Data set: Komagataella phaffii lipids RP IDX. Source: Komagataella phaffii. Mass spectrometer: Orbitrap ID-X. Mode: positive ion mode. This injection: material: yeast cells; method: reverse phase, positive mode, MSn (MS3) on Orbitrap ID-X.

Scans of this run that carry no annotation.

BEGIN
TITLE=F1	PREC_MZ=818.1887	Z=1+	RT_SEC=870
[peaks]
250.861 4%
266.960 7%
280.996 17%
325.065 8%
340.993 34%
355.124 43%
401.091 28%
415.047 6%
429.018 45%
474.955 47%
475.314 9%
488.977 18%
489.427 5%
507.183 5%
563.122 100%
623.013 9%
637.198 7%
696.875 7%
697.185 8%
772.133 4%
785.153 51%
801.197 20%
END

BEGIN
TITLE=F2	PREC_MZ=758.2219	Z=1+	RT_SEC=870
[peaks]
248.882 8%
250.997 10%
264.896 10%
281.001 100%
326.875 14%
340.979 26%
355.160 33%
359.072 8%
415.081 14%
429.068 48%
498.868 14%
503.095 59%
563.012 17%
573.521 11%
637.039 19%
651.128 9%
690.026 9%
712.256 9%
724.638 12%
725.174 91%
725.923 19%
741.232 42%
END

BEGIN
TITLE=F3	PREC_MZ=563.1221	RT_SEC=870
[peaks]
146.954 39%
149.031 100%
221.213 8%
225.140 8%
281.074 14%
324.672 14%
341.122 7%
342.072 12%
400.824 46%
401.198 44%
402.093 7%
414.162 10%
460.013 16%
END

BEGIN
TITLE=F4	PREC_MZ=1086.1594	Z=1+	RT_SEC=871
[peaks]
148.927 39%
220.998 45%
460.884 19%
461.941 23%
534.890 37%
595.806 23%
668.986 22%
715.855 23%
730.021 27%
789.829 58%
790.138 17%
791.105 25%
802.916 23%
804.065 50%
876.990 26%
877.937 100%
879.521 19%
891.975 30%
965.077 29%
966.125 93%
966.749 24%
1054.203 18%
END

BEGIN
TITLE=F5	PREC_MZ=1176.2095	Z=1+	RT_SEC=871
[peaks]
148.997 88%
221.082 70%
225.227 31%
281.049 22%
462.008 24%
534.959 40%
535.918 45%
595.958 31%
609.973 25%
656.142 22%
669.936 61%
743.087 28%
743.958 25%
788.862 42%
789.892 67%
803.999 30%
877.050 35%
877.933 78%
892.101 25%
965.041 27%
966.116 100%
1054.220 49%
END

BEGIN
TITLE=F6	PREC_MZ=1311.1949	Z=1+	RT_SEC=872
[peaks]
149.019 38%
221.079 51%
238.999 21%
460.919 21%
534.928 23%
535.931 15%
536.929 26%
594.958 16%
670.982 21%
850.908 18%
863.977 20%
879.117 19%
922.899 18%
923.878 29%
924.887 78%
936.771 14%
938.907 18%
998.798 14%
1012.881 40%
1027.139 37%
1101.042 100%
1189.139 30%
END

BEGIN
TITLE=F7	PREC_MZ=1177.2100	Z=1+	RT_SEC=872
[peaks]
148.996 28%
221.112 31%
222.055 20%
239.139 23%
460.924 18%
534.949 24%
536.941 25%
596.883 21%
668.999 22%
671.051 21%
730.905 20%
744.971 23%
790.028 22%
791.180 22%
804.945 32%
864.886 28%
878.020 20%
879.017 100%
893.184 23%
953.112 20%
967.045 79%
1055.075 36%
END

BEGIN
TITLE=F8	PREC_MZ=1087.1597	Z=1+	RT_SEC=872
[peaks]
149.110 29%
166.975 21%
221.183 26%
223.027 27%
342.924 22%
418.690 22%
419.959 22%
463.013 21%
536.961 26%
610.957 31%
656.894 34%
668.935 58%
717.051 21%
790.877 83%
802.935 23%
804.945 48%
878.995 100%
893.240 29%
966.106 44%
967.152 48%
985.139 22%
1055.000 25%
END

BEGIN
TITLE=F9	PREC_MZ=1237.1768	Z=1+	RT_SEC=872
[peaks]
149.017 71%
221.031 33%
299.028 23%
359.062 23%
460.915 21%
462.992 49%
534.968 40%
535.829 44%
537.000 43%
594.812 21%
804.961 24%
850.896 78%
878.997 21%
924.876 75%
937.847 35%
939.023 66%
953.002 23%
1013.054 67%
1027.118 100%
1101.042 65%
1115.152 87%
1130.977 21%
END

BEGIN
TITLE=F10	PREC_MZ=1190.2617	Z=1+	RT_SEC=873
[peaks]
149.142 36%
221.108 64%
225.031 49%
280.950 45%
299.113 100%
462.079 23%
534.928 34%
535.918 52%
594.935 53%
595.945 28%
609.142 24%
668.932 20%
669.930 40%
682.964 29%
684.157 22%
687.826 24%
742.860 22%
743.996 33%
757.980 26%
772.307 40%
846.390 32%
994.168 21%
END

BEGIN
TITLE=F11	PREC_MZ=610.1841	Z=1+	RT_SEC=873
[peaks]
90.961 3%
105.085 3%
148.962 5%
221.026 17%
239.030 17%
240.000 4%
280.941 10%
281.243 4%
285.015 17%
298.792 3%
299.298 3%
337.982 3%
344.829 3%
355.015 100%
371.033 3%
373.845 3%
401.046 3%
415.067 5%
418.747 6%
442.988 4%
566.444 4%
567.020 5%
END

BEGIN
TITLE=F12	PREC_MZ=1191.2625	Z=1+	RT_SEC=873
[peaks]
149.014 55%
221.190 52%
223.040 71%
224.921 60%
280.995 76%
297.076 29%
298.959 100%
300.127 30%
301.020 51%
461.903 47%
534.855 63%
537.010 67%
594.948 54%
668.971 51%
669.945 53%
671.001 46%
683.884 39%
685.097 48%
759.136 42%
772.966 31%
833.086 47%
847.148 49%
END

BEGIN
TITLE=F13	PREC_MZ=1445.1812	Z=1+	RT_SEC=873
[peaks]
148.852 35%
221.115 90%
284.851 18%
298.969 23%
358.308 18%
462.376 20%
462.955 22%
596.018 36%
669.137 28%
864.912 19%
876.752 21%
1056.891 41%
1058.885 62%
1072.884 56%
1087.102 19%
1146.037 38%
1146.510 38%
1146.922 100%
1164.816 20%
1235.207 62%
1252.848 22%
1323.107 36%
END

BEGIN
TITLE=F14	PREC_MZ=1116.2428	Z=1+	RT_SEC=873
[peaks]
148.975 26%
221.136 61%
222.811 22%
226.846 19%
281.250 20%
284.996 39%
286.048 24%
299.037 36%
354.931 100%
356.038 23%
358.936 28%
371.052 24%
419.032 30%
429.102 44%
489.001 24%
627.981 34%
742.958 37%
743.940 36%
772.147 29%
818.069 30%
863.774 20%
937.875 26%
END

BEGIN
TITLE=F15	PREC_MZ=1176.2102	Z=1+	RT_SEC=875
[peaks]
149.061 51%
220.882 32%
222.005 33%
239.005 28%
285.022 33%
358.746 28%
360.210 27%
460.908 33%
461.840 27%
535.003 47%
535.888 40%
594.968 35%
610.075 31%
670.007 47%
684.103 32%
788.979 34%
790.037 38%
802.950 30%
804.121 83%
863.861 46%
878.039 77%
966.071 100%
END

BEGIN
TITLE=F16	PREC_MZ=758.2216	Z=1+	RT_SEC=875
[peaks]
149.123 20%
184.081 25%
220.974 23%
225.031 15%
227.036 12%
238.855 26%
239.247 10%
281.015 11%
284.883 8%
295.110 13%
299.051 45%
301.079 10%
341.155 12%
345.217 7%
355.065 100%
358.945 30%
369.017 7%
389.073 8%
415.128 6%
429.088 64%
503.142 19%
698.131 7%
END

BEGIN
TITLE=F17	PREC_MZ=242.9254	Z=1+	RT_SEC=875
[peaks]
78.889 15%
93.003 11%
95.012 12%
106.904 100%
137.072 26%
160.174 14%
177.989 86%
201.946 27%
END

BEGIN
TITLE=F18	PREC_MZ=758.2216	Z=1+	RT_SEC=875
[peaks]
221.048 11%
249.080 8%
264.974 10%
266.919 13%
281.063 57%
295.047 9%
298.975 10%
340.976 34%
341.652 6%
355.057 100%
359.108 4%
369.261 4%
414.980 11%
429.077 95%
498.924 5%
502.033 5%
503.125 63%
577.031 5%
689.828 5%
725.288 9%
741.201 4%
741.523 4%
END

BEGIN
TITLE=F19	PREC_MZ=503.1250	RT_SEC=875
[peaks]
72.897 22%
147.090 23%
148.124 5%
148.974 65%
149.941 7%
163.025 6%
166.975 17%
221.251 22%
264.795 7%
281.049 100%
281.839 17%
299.062 8%
300.127 9%
306.269 7%
310.015 39%
324.706 5%
325.261 4%
326.808 17%
327.168 8%
341.019 25%
345.903 9%
413.007 5%
END

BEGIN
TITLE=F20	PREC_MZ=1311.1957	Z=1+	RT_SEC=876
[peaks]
149.082 21%
167.068 15%
221.082 38%
225.021 16%
239.019 19%
460.887 21%
534.964 27%
537.062 16%
595.909 13%
790.940 20%
804.903 13%
850.972 25%
922.862 20%
923.970 18%
924.937 63%
938.916 25%
1012.987 42%
1027.085 27%
1100.125 19%
1101.071 100%
1115.072 23%
1189.029 43%
END

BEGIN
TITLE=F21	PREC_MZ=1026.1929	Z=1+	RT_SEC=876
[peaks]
149.048 98%
167.033 26%
221.119 53%
225.011 39%
239.116 32%
285.037 20%
298.984 22%
346.005 24%
401.159 20%
418.903 20%
534.901 41%
595.088 43%
596.043 24%
654.980 26%
655.978 34%
729.092 44%
729.975 100%
743.044 19%
744.012 47%
816.872 19%
818.061 87%
906.013 61%
END

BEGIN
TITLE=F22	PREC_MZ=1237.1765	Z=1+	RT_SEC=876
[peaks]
149.144 47%
221.217 37%
460.985 42%
461.793 27%
534.938 53%
537.057 44%
595.974 22%
670.874 32%
804.960 34%
848.716 49%
850.917 65%
852.016 28%
863.808 24%
864.995 62%
924.857 30%
925.183 38%
938.942 81%
1027.015 100%
1114.051 32%
1115.118 76%
1115.554 29%
1132.972 23%
END

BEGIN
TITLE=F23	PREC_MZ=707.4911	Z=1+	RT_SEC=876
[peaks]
86.909 21%
104.928 11%
271.148 17%
307.919 13%
421.859 11%
429.712 21%
489.881 16%
495.704 32%
551.200 25%
553.929 20%
607.405 42%
608.715 33%
639.474 16%
647.583 17%
648.216 19%
663.444 19%
671.535 100%
END

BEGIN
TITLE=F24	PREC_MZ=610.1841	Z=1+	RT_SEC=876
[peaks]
89.088 5%
148.917 7%
221.090 13%
224.979 4%
239.187 4%
280.968 3%
282.036 2%
285.073 17%
298.961 9%
338.932 3%
345.278 2%
355.073 100%
355.781 15%
370.841 2%
373.062 3%
401.177 3%
415.020 5%
419.101 3%
419.449 3%
566.495 3%
576.957 3%
593.061 3%
END

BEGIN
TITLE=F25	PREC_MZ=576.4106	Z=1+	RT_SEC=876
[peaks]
88.951 44%
133.088 98%
165.015 13%
177.117 47%
195.008 29%
205.053 11%
277.079 11%
303.290 9%
304.750 13%
305.080 11%
321.008 10%
321.321 20%
341.286 8%
359.433 9%
403.100 10%
448.158 15%
471.146 8%
497.416 13%
516.505 13%
531.423 17%
559.134 21%
559.436 100%
END

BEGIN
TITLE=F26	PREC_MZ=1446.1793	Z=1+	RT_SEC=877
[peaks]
149.018 15%
221.055 15%
225.034 21%
238.842 14%
462.939 11%
670.003 13%
744.945 10%
779.464 26%
788.141 11%
858.741 14%
881.847 10%
985.182 11%
985.857 19%
1059.940 100%
1071.856 14%
1131.828 15%
1147.959 55%
1162.148 19%
1233.942 19%
1235.038 32%
1267.970 10%
1324.096 67%
END

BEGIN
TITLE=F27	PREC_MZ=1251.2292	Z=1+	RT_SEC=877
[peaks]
148.976 56%
221.053 78%
414.975 19%
460.935 44%
462.891 24%
596.906 29%
731.000 22%
790.810 37%
804.123 31%
818.762 22%
863.060 28%
864.928 73%
878.007 24%
878.900 69%
951.029 31%
952.003 39%
952.959 48%
965.096 22%
967.103 52%
1039.931 22%
1040.970 100%
1129.265 29%
END

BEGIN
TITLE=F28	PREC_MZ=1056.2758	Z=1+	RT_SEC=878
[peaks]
149.014 22%
209.130 19%
221.264 17%
223.075 29%
224.999 14%
227.017 16%
239.087 18%
284.873 26%
286.049 22%
298.902 21%
300.020 24%
340.742 17%
345.018 14%
354.982 100%
355.970 30%
356.889 23%
358.338 14%
360.169 14%
429.371 15%
431.085 25%
504.182 21%
799.402 13%
END

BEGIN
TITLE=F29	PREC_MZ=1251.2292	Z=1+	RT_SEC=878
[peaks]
147.098 13%
147.106 22%
147.113 16%
147.120 12%
221.085 19%
239.094 49%
355.069 13%
426.324 12%
475.002 12%
743.971 12%
744.971 23%
817.992 14%
818.988 34%
878.954 26%
951.984 15%
952.975 48%
966.023 14%
967.026 47%
1039.045 21%
1040.051 24%
1041.046 100%
1129.118 52%
END

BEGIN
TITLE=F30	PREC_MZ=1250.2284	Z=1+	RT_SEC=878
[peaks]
149.076 62%
221.214 100%
224.938 27%
239.040 36%
299.185 29%
358.945 30%
534.889 26%
595.087 38%
595.951 32%
728.935 28%
729.947 30%
743.094 44%
744.026 43%
788.788 31%
789.946 46%
863.085 29%
863.982 50%
877.875 50%
952.031 88%
1039.019 27%
1040.083 85%
1127.197 33%
END

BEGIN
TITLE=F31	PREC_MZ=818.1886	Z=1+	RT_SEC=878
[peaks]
148.915 38%
167.089 16%
221.124 24%
224.934 10%
239.099 9%
285.124 17%
298.884 31%
299.202 13%
355.089 100%
359.010 34%
401.133 16%
414.801 17%
419.015 54%
429.150 66%
460.774 12%
474.950 24%
488.387 9%
488.982 11%
506.874 11%
534.952 17%
549.049 18%
563.075 21%
END

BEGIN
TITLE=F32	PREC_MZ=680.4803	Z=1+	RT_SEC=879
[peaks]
89.894 1%
133.107 1%
163.105 2%
349.066 2%
439.309 6%
495.207 45%
495.536 13%
496.719 2%
550.074 1%
550.954 2%
551.417 73%
551.907 4%
552.337 3%
558.675 4%
606.332 1%
607.117 3%
607.505 97%
608.230 6%
608.572 4%
663.106 2%
663.566 100%
664.834 2%
END

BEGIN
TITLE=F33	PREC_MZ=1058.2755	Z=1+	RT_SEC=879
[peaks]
148.941 61%
167.091 41%
221.162 66%
223.083 61%
224.988 100%
226.886 46%
285.756 26%
355.085 24%
356.812 43%
462.781 22%
491.011 41%
536.217 31%
536.914 76%
614.931 31%
625.018 47%
684.239 25%
684.976 24%
698.991 33%
713.290 30%
772.118 21%
787.221 40%
861.203 25%
END

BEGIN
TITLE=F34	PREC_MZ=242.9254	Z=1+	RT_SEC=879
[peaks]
68.985 8%
85.920 9%
90.992 16%
94.995 10%
102.072 8%
106.950 100%
114.897 11%
120.990 19%
131.960 9%
155.977 11%
165.085 9%
177.931 48%
183.064 48%
187.115 8%
189.882 7%
198.209 8%
201.036 41%
201.932 12%
215.005 9%
217.919 14%
225.077 16%
226.087 31%
END

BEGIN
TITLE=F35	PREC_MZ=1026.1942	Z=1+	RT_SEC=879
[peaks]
149.036 47%
166.991 19%
221.093 57%
225.028 18%
239.046 26%
299.017 18%
344.921 17%
400.957 14%
418.945 15%
461.000 31%
475.048 17%
535.013 42%
595.004 59%
609.025 31%
654.930 28%
669.029 19%
683.058 21%
728.978 100%
743.020 60%
817.072 69%
831.084 19%
905.145 65%
END

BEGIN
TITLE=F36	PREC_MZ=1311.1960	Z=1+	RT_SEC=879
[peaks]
149.011 30%
166.905 30%
221.047 66%
460.942 35%
535.092 70%
535.962 28%
537.047 29%
669.011 33%
850.930 57%
878.974 37%
922.910 44%
923.958 47%
924.862 80%
925.316 30%
938.987 39%
1011.956 32%
1012.952 49%
1027.231 35%
1100.098 37%
1101.070 100%
1115.098 50%
1189.196 65%
END

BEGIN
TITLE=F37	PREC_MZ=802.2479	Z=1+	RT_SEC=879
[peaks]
91.104 10%
149.083 8%
223.118 50%
258.897 13%
281.072 43%
284.717 7%
285.044 15%
297.979 13%
298.788 11%
299.156 63%
340.989 13%
355.124 100%
356.363 7%
358.959 28%
362.774 8%
371.065 93%
415.138 13%
429.036 42%
445.054 25%
445.885 9%
483.816 6%
503.512 11%
END

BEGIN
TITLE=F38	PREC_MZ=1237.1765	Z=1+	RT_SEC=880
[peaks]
149.006 30%
221.094 19%
460.958 31%
461.924 18%
462.850 19%
534.935 25%
535.905 17%
536.952 22%
594.986 15%
669.033 14%
670.983 23%
804.949 30%
848.912 28%
849.988 29%
850.846 67%
864.932 26%
937.877 12%
939.022 52%
953.051 22%
1026.104 18%
1027.015 92%
1115.133 100%
END

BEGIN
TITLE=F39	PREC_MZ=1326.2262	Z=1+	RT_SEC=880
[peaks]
149.068 37%
221.056 31%
299.259 50%
475.147 28%
534.956 28%
536.053 55%
669.120 27%
729.837 35%
790.052 26%
818.027 32%
849.923 100%
864.045 43%
922.952 42%
923.956 60%
936.924 30%
938.046 40%
1012.024 27%
1025.469 30%
1026.038 40%
1100.070 42%
1113.216 26%
1114.169 76%
END

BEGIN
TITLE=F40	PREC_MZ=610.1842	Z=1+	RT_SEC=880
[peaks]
91.026 2%
107.039 3%
149.100 2%
167.001 2%
221.094 12%
239.123 10%
275.048 3%
281.277 5%
284.921 7%
298.952 4%
299.262 8%
355.067 100%
355.937 4%
366.757 2%
400.716 3%
401.488 2%
404.873 3%
419.057 6%
434.291 3%
489.080 3%
565.616 4%
593.628 3%
END

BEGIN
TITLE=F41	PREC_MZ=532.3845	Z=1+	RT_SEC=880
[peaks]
88.944 25%
120.950 4%
133.043 25%
137.025 4%
147.029 5%
165.046 10%
176.906 3%
177.229 5%
213.145 4%
232.040 5%
232.874 4%
249.021 4%
258.826 4%
271.019 5%
277.112 9%
278.776 4%
321.235 10%
403.184 17%
427.360 3%
487.190 4%
515.402 100%
516.261 3%
END

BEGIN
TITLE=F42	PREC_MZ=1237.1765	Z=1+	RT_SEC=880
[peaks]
149.045 51%
167.055 59%
221.084 14%
239.095 35%
299.061 23%
344.976 17%
418.995 23%
460.952 42%
461.953 24%
462.949 20%
478.962 15%
534.970 41%
535.969 21%
536.968 32%
594.938 15%
595.938 15%
596.935 15%
669.955 16%
716.868 15%
848.856 26%
849.855 43%
850.854 100%
END

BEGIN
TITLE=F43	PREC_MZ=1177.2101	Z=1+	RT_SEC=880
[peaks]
149.064 73%
221.052 58%
222.004 36%
224.982 58%
239.014 34%
286.864 33%
298.999 59%
355.036 58%
358.866 34%
460.965 67%
475.105 37%
536.982 90%
609.922 32%
656.848 46%
670.976 32%
790.796 50%
865.089 51%
878.987 66%
893.166 31%
952.975 34%
967.041 100%
1055.140 32%
END

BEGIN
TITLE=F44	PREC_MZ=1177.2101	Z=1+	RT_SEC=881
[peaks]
167.055 25%
221.085 31%
239.095 65%
355.068 28%
391.057 24%
408.999 22%
489.437 22%
668.950 22%
744.969 27%
804.939 34%
877.961 29%
878.956 37%
893.010 26%
932.978 24%
952.974 60%
966.022 28%
967.028 100%
1041.052 40%
1047.222 22%
1055.097 65%
1062.454 29%
1152.125 23%
END

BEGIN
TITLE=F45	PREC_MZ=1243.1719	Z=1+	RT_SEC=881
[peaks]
149.014 24%
151.179 21%
221.051 34%
227.127 37%
240.011 17%
353.094 24%
463.974 20%
464.907 33%
539.244 44%
698.738 24%
716.710 33%
795.077 18%
851.911 20%
853.016 17%
853.878 90%
854.856 21%
1003.815 19%
1030.750 22%
1031.954 100%
1118.988 52%
1120.139 65%
1143.548 20%
END

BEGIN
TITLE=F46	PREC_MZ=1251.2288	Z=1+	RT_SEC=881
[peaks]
148.994 36%
221.112 100%
224.975 22%
239.088 28%
461.039 49%
462.993 19%
534.927 23%
594.996 28%
670.924 40%
743.979 23%
744.995 25%
788.801 18%
789.955 24%
790.896 32%
819.075 18%
864.994 74%
879.017 19%
953.042 50%
967.156 30%
1040.979 60%
1041.340 22%
1129.192 28%
END

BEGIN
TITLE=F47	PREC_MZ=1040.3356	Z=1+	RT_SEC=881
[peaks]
225.098 20%
281.071 19%
284.934 81%
285.990 16%
294.978 17%
298.161 19%
298.984 57%
341.054 43%
355.137 67%
356.148 73%
358.902 99%
360.007 60%
370.349 19%
371.102 43%
372.219 31%
373.079 25%
412.783 20%
428.959 100%
429.999 54%
446.423 23%
503.052 28%
504.065 23%
END

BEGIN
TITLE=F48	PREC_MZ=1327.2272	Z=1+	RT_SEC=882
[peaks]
149.037 59%
221.118 36%
462.950 27%
534.861 58%
535.937 91%
537.057 24%
595.964 42%
654.877 34%
669.919 24%
789.986 23%
849.644 27%
850.845 38%
864.762 52%
879.142 29%
924.897 100%
939.001 82%
1013.034 31%
1027.003 37%
1100.849 37%
1101.222 39%
1113.936 26%
1115.118 84%
END

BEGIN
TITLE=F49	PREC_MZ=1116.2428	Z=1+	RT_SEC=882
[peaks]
149.002 28%
221.083 54%
225.163 34%
239.124 21%
285.116 89%
300.102 45%
345.168 26%
355.070 100%
359.026 46%
371.050 63%
372.097 24%
414.995 38%
419.088 25%
429.150 24%
460.968 25%
476.036 42%
549.697 22%
580.661 20%
655.764 25%
670.005 31%
728.913 31%
906.111 31%
END

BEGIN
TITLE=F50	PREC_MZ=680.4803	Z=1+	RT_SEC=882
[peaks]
90.862 1%
437.486 1%
494.964 1%
495.381 36%
496.000 5%
551.363 53%
552.364 4%
552.769 2%
553.301 2%
567.769 1%
591.049 1%
607.434 76%
608.411 2%
608.793 3%
663.505 100%
664.075 4%
664.417 3%
664.950 4%
END

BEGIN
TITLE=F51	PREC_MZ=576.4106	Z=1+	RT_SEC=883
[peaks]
89.059 15%
132.982 58%
163.035 9%
164.803 6%
175.044 14%
177.192 16%
195.236 8%
231.076 7%
277.171 37%
277.758 23%
321.238 8%
322.393 20%
359.249 8%
372.687 15%
377.396 7%
447.325 32%
473.763 11%
531.495 11%
559.499 100%
END

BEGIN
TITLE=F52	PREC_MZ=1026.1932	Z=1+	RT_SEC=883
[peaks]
148.984 42%
167.074 18%
221.135 64%
225.061 18%
239.013 15%
298.999 15%
354.999 17%
400.933 17%
419.067 17%
460.871 34%
535.008 34%
594.959 65%
609.047 25%
654.915 18%
669.065 13%
683.044 18%
728.981 100%
743.065 63%
817.033 75%
831.068 27%
905.087 60%
993.108 14%
END

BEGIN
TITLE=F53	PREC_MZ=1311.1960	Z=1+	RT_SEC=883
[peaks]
149.021 22%
221.164 37%
400.946 15%
460.914 13%
534.781 18%
535.978 20%
596.907 16%
668.881 16%
670.972 23%
788.929 14%
850.922 15%
878.057 15%
922.797 20%
924.081 14%
924.873 89%
938.817 16%
1013.043 59%
1098.986 15%
1100.190 17%
1100.995 100%
1115.114 24%
1189.079 36%
END

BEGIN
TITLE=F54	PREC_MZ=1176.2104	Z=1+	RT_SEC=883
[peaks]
149.085 48%
166.897 32%
221.144 100%
400.875 24%
460.897 88%
461.922 30%
535.005 60%
594.968 27%
595.924 27%
609.091 31%
655.805 32%
669.939 45%
743.883 26%
789.029 30%
789.916 97%
864.007 79%
877.011 37%
878.233 27%
892.051 27%
952.131 51%
966.016 67%
1054.074 30%
END

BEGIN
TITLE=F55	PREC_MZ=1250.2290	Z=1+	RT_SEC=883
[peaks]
149.057 50%
221.050 93%
225.028 27%
239.042 65%
298.982 40%
418.919 32%
461.756 30%
535.857 34%
595.822 29%
743.936 29%
789.869 69%
817.038 30%
817.923 37%
862.917 40%
863.901 84%
877.949 84%
951.079 61%
951.629 31%
952.162 77%
1040.018 100%
1040.344 29%
1128.191 34%
END

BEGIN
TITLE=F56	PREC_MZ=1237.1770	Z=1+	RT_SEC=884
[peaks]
149.068 42%
221.024 35%
401.128 23%
402.837 19%
461.044 21%
534.982 37%
536.859 21%
594.894 35%
596.903 22%
671.046 21%
803.982 17%
804.902 24%
848.763 16%
849.873 31%
850.763 43%
892.900 24%
937.966 35%
939.168 55%
953.078 18%
1027.182 100%
1115.025 99%
1115.414 26%
END

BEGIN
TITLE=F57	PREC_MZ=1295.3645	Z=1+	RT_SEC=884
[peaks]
148.944 14%
224.956 7%
280.985 32%
285.065 40%
299.109 25%
300.005 9%
341.075 11%
355.044 100%
355.978 36%
357.095 27%
358.938 33%
360.104 20%
370.945 11%
371.433 14%
372.217 21%
414.984 15%
428.474 8%
429.069 30%
431.143 18%
446.002 11%
447.070 15%
580.592 8%
END

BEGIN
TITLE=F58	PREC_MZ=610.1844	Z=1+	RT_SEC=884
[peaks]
149.091 2%
221.210 17%
223.233 2%
239.105 5%
266.164 2%
281.078 6%
282.782 2%
285.068 13%
298.283 2%
299.064 19%
337.122 3%
339.002 3%
344.933 4%
346.779 3%
353.983 2%
355.069 100%
406.244 2%
414.985 8%
418.888 2%
489.141 5%
566.594 3%
593.491 5%
END

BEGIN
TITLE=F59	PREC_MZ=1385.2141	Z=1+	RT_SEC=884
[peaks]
149.007 65%
221.164 35%
355.060 21%
460.931 36%
534.925 68%
594.915 22%
728.801 42%
791.025 21%
804.979 30%
908.922 33%
922.892 57%
924.824 54%
925.147 23%
966.894 23%
982.838 46%
998.912 48%
999.462 25%
1012.978 41%
1085.980 22%
1086.943 100%
1101.045 27%
1175.026 82%
END

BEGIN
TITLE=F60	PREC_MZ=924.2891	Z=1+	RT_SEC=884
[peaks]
149.024 41%
166.836 35%
221.213 100%
223.017 22%
225.097 23%
281.070 33%
283.153 26%
295.098 22%
300.204 16%
354.905 18%
355.870 17%
357.669 15%
415.074 15%
415.967 17%
429.039 16%
460.888 15%
462.915 21%
477.091 17%
534.924 47%
537.031 17%
623.064 30%
639.117 42%
END
